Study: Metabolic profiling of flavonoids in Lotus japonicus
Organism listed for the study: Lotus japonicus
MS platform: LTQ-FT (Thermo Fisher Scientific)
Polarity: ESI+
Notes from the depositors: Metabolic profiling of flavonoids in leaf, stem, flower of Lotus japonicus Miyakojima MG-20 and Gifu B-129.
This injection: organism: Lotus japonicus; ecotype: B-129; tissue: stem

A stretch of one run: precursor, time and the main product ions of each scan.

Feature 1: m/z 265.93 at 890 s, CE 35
data = [(249.04, 100)]

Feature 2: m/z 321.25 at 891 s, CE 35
data = [(130.01, 84), (131.16, 5), (247.74, 11), (256.76, 100), (257.75, 10), (276.78, 7), (289.62, 27), (290.72, 5), (312.64, 65), (313.84, 6)]

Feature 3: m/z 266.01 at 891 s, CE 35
data = [(249.04, 100)]

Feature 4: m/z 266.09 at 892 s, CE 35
data = [(249.06, 100)]

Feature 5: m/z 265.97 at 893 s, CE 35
data = [(249.02, 100)]

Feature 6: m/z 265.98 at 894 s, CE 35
data = [(249.04, 100)]

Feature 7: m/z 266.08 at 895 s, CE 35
data = [(249.09, 100)]

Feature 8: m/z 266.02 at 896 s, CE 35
data = [(228.99, 2), (249.04, 100)]

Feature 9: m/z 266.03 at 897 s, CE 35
data = [(229.09, 2), (249.06, 100)]

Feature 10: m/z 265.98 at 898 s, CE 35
data = [(229.13, 3), (249.06, 100)]

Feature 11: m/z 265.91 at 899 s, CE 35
data = [(229.16, 3), (249.03, 100)]

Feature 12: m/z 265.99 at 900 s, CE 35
data = [(229.13, 3), (249.13, 100)]
